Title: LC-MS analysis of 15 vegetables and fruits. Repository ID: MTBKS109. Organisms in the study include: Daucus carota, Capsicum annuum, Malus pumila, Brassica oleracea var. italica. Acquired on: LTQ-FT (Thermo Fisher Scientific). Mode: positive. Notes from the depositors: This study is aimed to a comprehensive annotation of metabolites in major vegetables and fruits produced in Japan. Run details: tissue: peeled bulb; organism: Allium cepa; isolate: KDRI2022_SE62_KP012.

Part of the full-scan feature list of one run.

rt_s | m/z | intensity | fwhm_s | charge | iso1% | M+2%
5709 | 964.820 | 9.5e3 | 140 | - | - | -
5709 | 496.278 | 4.2e3 | 73 | - | - | -
5714 | 959.676 | 8.6e3 | 325 | - | - | -
5714 | 670.710 | 6.0e3 | 215 | - | - | -
5714 | 482.290 | 3.1e3 | 37 | - | - | -
5714 | 267.267 | 3.1e3 | 26 | - | - | -
5717 | 750.202 | 1.2e4 | 98 | - | - | -
5717 | 690.511 | 6.7e3 | 47 | - | - | -
5717 | 671.545 | 6.2e3 | 69 | - | - | -
5717 | 452.287 | 3.0e3 | 36 | - | - | -
5721 | 641.560 | 5.9e3 | 29 | - | - | -
5721 | 654.516 | 4.5e3 | 266 | - | - | -
5721 | 669.609 | 3.4e3 | 32 | - | - | -
5726 | 700.217 | 7.0e3 | 87 | - | - | -
5726 | 611.958 | 3.8e3 | 36 | - | - | -
5726 | 506.296 | 3.7e3 | 40 | - | - | -
5729 | 413.023 | 7.3e3 | 29 | - | - | -
5729 | 590.426 | 4.3e3 | 29 | - | - | -
5729 | 540.301 | 4.0e3 | 34 | - | - | -
5732 | 962.238 | 1.0e4 | 102 | - | - | -
5732 | 380.980 | 4.4e3 | 26 | - | - | -
5732 | 510.291 | 4.1e3 | 60 | - | - | -
5732 | 464.281 | 4.0e3 | 36 | - | - | -
5736 | 283.263 | 9.0e3 | 173 | - | - | -
5736 | 625.194 | 4.5e3 | 24 | - | - | -
5736 | 450.266 | 3.5e3 | 77 | - | - | -
5743 | 614.331 | 3.3e3 | 66 | - | - | -
5743 | 524.298 | 3.3e3 | 34 | - | - | -
5746 | 352.303 | 7.8e3 | 172 | - | - | -
5746 | 408.260 | 3.4e3 | 39 | - | - | -
5746 | 520.580 | 3.2e3 | 17 | - | - | -
5749 | 415.230 | 3.3e3 | 38 | - | - | -
5749 | 238.071 | 3.1e3 | 14 | - | - | -
5753 | 394.242 | 4.4e3 | 41 | - | - | -
5753 | 558.310 | 4.2e3 | 27 | - | - | -
5753 | 762.528 | 4.1e3 | 71 | - | - | -
5753 | 346.284 | 3.2e3 | 81 | - | - | -
5753 | 701.212 | 3.0e3 | 27 | - | - | -
5756 | 750.201 | 1.4e4 | 38 | - | - | -
5756 | 664.458 | 9.9e3 | 107 | - | - | -
5756 | 510.297 | 3.9e3 | 45 | - | - | -
5756 | 422.239 | 3.4e3 | 45 | - | - | -
5756 | 542.320 | 3.4e3 | 20 | - | - | -
5760 | 748.639 | 1.0e4 | 90 | - | - | -
5760 | 680.484 | 7.7e3 | 163 | - | - | -
5760 | 628.196 | 4.8e3 | 42 | - | - | -
5760 | 412.256 | 4.3e3 | 120 | - | - | -
5760 | 458.277 | 3.8e3 | 48 | - | - | -
5763 | 424.255 | 4.1e3 | 123 | - | - | -
5763 | 669.618 | 2.8e3 | 35 | - | - | -
5766 | 484.278 | 5.5e3 | 126 | - | - | -
5766 | 408.223 | 3.0e3 | 18 | - | - | -
5770 | 513.283 | 2.4e3 | 41 | - | - | -
5774 | 429.339 | 5.7e3 | 28 | - | - | -
5774 | 1076.298 | 4.8e3 | 21 | - | - | -
5774 | 750.979 | 4.0e3 | 66 | - | - | -
5774 | 406.244 | 3.5e3 | 93 | - | - | -
5774 | 422.234 | 3.3e3 | 46 | - | - | -
5777 | 528.262 | 1.6e4 | 21 | - | - | -
5777 | 514.244 | 1.2e4 | 21 | - | - | -
5777 | 497.215 | 1.0e4 | 25 | - | - | -
5777 | 695.497 | 6.4e3 | 163 | - | - | -
5777 | 480.283 | 4.6e3 | 141 | - | - | -
5781 | 1087.319 | 6.0e3 | 71 | - | - | -
5781 | 637.540 | 5.9e3 | 118 | - | - | -
5781 | 547.600 | 4.7e3 | 85 | - | - | -
5781 | 522.297 | 3.0e3 | 21 | - | - | -
5784 | 645.591 | 8.0e3 | 163 | - | - | -
5784 | 641.561 | 7.2e3 | 47 | - | - | -
5784 | 414.232 | 3.2e3 | 100 | - | - | -
5784 | 573.489 | 3.0e3 | 68 | - | - | -
5788 | 508.308 | 4.3e3 | 99 | - | - | -
5788 | 498.279 | 2.5e3 | 21 | - | - | -
5791 | 1073.306 | 1.2e4 | 132 | - | - | -
5791 | 1072.315 | 1.1e4 | 53 | - | - | -
5791 | 967.415 | 6.9e3 | 19 | - | - | -
5791 | 490.336 | 4.9e3 | 44 | - | - | -
5791 | 510.296 | 3.8e3 | 48 | - | - | -
5791 | 681.488 | 3.2e3 | 33 | - | - | -
5799 | 512.276 | 6.5e3 | 101 | - | - | -
5799 | 526.319 | 3.8e3 | 23 | - | - | -
5802 | 676.598 | 5.6e3 | 128 | - | - | -
5802 | 846.067 | 5.0e3 | 51 | - | - | -
5802 | 466.267 | 4.7e3 | 64 | - | - | -
5802 | 542.314 | 3.7e3 | 19 | - | - | -
5802 | 271.188 | 3.7e3 | 25 | - | - | -
5806 | 504.357 | 4.0e3 | 26 | - | - | -
5806 | 426.229 | 3.5e3 | 33 | - | - | -
5806 | 267.268 | 3.0e3 | 91 | - | - | -
5810 | 701.224 | 4.1e3 | 66 | - | - | -
5814 | 669.607 | 4.3e3 | 45 | - | - | -
5814 | 490.327 | 2.9e3 | 35 | - | - | -
5817 | 600.471 | 5.7e3 | 23 | - | - | -
5817 | 299.258 | 5.2e3 | 42 | - | - | -
5817 | 762.542 | 4.5e3 | 31 | - | - | -
5817 | 628.192 | 3.2e3 | 39 | - | - | -
5821 | 688.518 | 6.0e3 | 31 | - | - | -
5821 | 1076.324 | 4.2e3 | 31 | - | - | -
5821 | 436.252 | 2.7e3 | 44 | - | - | -
5825 | 522.299 | 5.0e3 | 35 | - | - | -
5825 | 654.511 | 3.9e3 | 58 | - | - | -
5825 | 428.249 | 3.9e3 | 169 | - | - | -
5825 | 458.278 | 3.5e3 | 68 | - | - | -
5825 | 367.302 | 2.3e3 | 24 | - | - | -
5829 | 688.201 | 7.0e3 | 213 | - | - | -
5829 | 366.301 | 4.2e3 | 17 | - | - | -
5829 | 426.233 | 2.7e3 | 32 | - | - | -
5833 | 1120.613 | 5.5e3 | 47 | - | - | -
5833 | 1381.036 | 5.0e3 | 35 | - | - | -
5833 | 394.245 | 3.6e3 | 28 | - | - | -
5838 | 959.675 | 7.1e3 | 96 | - | - | -
5838 | 1089.323 | 4.9e3 | 35 | 1 | 86 | -
5838 | 346.285 | 4.1e3 | 106 | - | - | -
5838 | 408.277 | 3.7e3 | 54 | - | - | -
5841 | 684.203 | 5.9e4 | 432 | - | - | -
5841 | 441.964 | 5.5e3 | 31 | - | - | -
5841 | 429.090 | 5.4e3 | 43 | - | - | -
5841 | 751.764 | 5.0e3 | 79 | - | - | -
5841 | 669.600 | 4.3e3 | 68 | - | - | -
5841 | 736.585 | 4.1e3 | 35 | - | - | -
5841 | 396.222 | 3.8e3 | 23 | - | - | -
5845 | 644.493 | 8.8e3 | 27 | - | - | -
5845 | 671.549 | 7.6e3 | 76 | - | - | -
5845 | 450.271 | 4.5e3 | 99 | - | - | -
5845 | 938.864 | 4.2e3 | 31 | - | - | -
5849 | 642.618 | 5.3e3 | 44 | - | - | -
5849 | 414.234 | 3.4e3 | 24 | - | - | -
5852 | 674.481 | 1.9e4 | 198 | - | - | -
5852 | 716.230 | 1.5e4 | 57 | 1 | 68 | 44
5852 | 466.271 | 4.7e3 | 68 | - | - | -
5852 | 510.297 | 4.2e3 | 56 | - | - | -
5856 | 702.214 | 3.5e4 | 69 | 1 | 71 | 53
5856 | 391.286 | 4.5e3 | 107 | - | - | -
5856 | 329.264 | 4.1e3 | 30 | - | - | -
5856 | 582.350 | 3.9e3 | 45 | - | - | -
5856 | 637.539 | 3.8e3 | 49 | - | - | -
5856 | 408.225 | 2.9e3 | 49 | - | - | -
5856 | 614.490 | 2.8e3 | 51 | - | - | -
5860 | 1076.309 | 5.8e3 | 29 | - | - | -
5860 | 670.170 | 5.6e3 | 86 | - | - | -
5860 | 611.608 | 5.0e3 | 40 | - | - | -
5864 | 667.177 | 2.0e4 | 99 | - | - | -
5864 | 669.174 | 1.1e4 | 91 | 1 | 60 | -
5864 | 524.306 | 4.7e3 | 72 | - | - | -
5864 | 628.202 | 4.6e3 | 67 | - | - | -
5864 | 717.536 | 4.5e3 | 30 | - | - | -
5869 | 329.159 | 2.3e4 | 22 | - | - | -
5869 | 425.215 | 1.8e4 | 22 | - | - | -
5869 | 361.222 | 1.2e4 | 22 | - | - | -
5869 | 441.189 | 1.1e4 | 26 | - | - | -
5869 | 434.275 | 1.1e4 | 30 | - | - | -
5869 | 487.301 | 8.4e3 | 18 | - | - | -
5869 | 448.290 | 6.9e3 | 18 | - | - | -
5869 | 600.469 | 5.5e3 | 26 | - | - | -
5869 | 670.705 | 3.5e3 | 34 | - | - | -
5874 | 685.204 | 4.0e4 | 425 | - | - | -
5874 | 750.202 | 1.5e4 | 78 | - | - | -
5874 | 613.810 | 9.8e3 | 46 | - | - | -
5874 | 1086.328 | 9.2e3 | 95 | 1 | 106 | 86
5874 | 959.668 | 7.0e3 | 60 | - | - | -
5874 | 542.317 | 4.9e3 | 134 | - | - | -
5874 | 540.297 | 4.5e3 | 36 | - | - | -
5874 | 510.289 | 3.4e3 | 39 | - | - | -
5878 | 1074.312 | 1.5e4 | 188 | - | - | -
5878 | 668.177 | 1.3e4 | 130 | - | - | -
5878 | 664.451 | 5.0e3 | 91 | - | - | -
5878 | 953.839 | 4.9e3 | 61 | - | - | -
5878 | 480.280 | 4.3e3 | 34 | - | - | -
5878 | 392.228 | 3.7e3 | 76 | - | - | -
5878 | 283.285 | 2.2e3 | 32 | - | - | -
5882 | 548.611 | 4.9e3 | 40 | - | - | -
5882 | 394.243 | 3.5e3 | 34 | - | - | -
5886 | 701.218 | 5.1e3 | 60 | - | - | -
5886 | 570.464 | 4.6e3 | 49 | - | - | -
5890 | 686.202 | 3.1e4 | 403 | 1 | 52 | -
5890 | 508.304 | 5.2e3 | 40 | - | - | -
5890 | 228.232 | 4.8e3 | 23 | - | - | -
5890 | 484.278 | 4.7e3 | 71 | - | - | -
5890 | 562.593 | 3.3e3 | 45 | - | - | -
5894 | 698.218 | 2.1e4 | 322 | - | - | -
5894 | 967.416 | 7.6e3 | 98 | - | - | -
5894 | 952.847 | 6.9e3 | 106 | - | - | -
5894 | 556.441 | 5.3e3 | 19 | - | - | -
5894 | 464.289 | 3.7e3 | 19 | - | - | -
5894 | 414.230 | 3.0e3 | 27 | - | - | -
5901 | 610.566 | 8.8e3 | 91 | - | - | -
5901 | 325.257 | 4.8e3 | 92 | - | - | -
5901 | 695.503 | 4.4e3 | 99 | - | - | -
5901 | 448.255 | 3.9e3 | 30 | - | - | -
5901 | 498.281 | 3.4e3 | 57 | - | - | -
5905 | 702.539 | 4.7e3 | 35 | - | - | -
5909 | 506.255 | 3.1e4 | 20 | 1 | 28 | -
5909 | 534.287 | 2.0e4 | 24 | - | - | -
5909 | 573.296 | 1.4e4 | 24 | 1 | 48 | -
5909 | 559.280 | 1.1e4 | 20 | - | - | -
5909 | 612.365 | 3.7e3 | 45 | - | - | -
5909 | 391.281 | 3.0e3 | 23 | - | - | -
5913 | 1075.317 | 8.7e3 | 176 | - | - | -
5913 | 369.170 | 8.7e3 | 15 | - | - | -
5913 | 540.307 | 4.2e3 | 39 | - | - | -
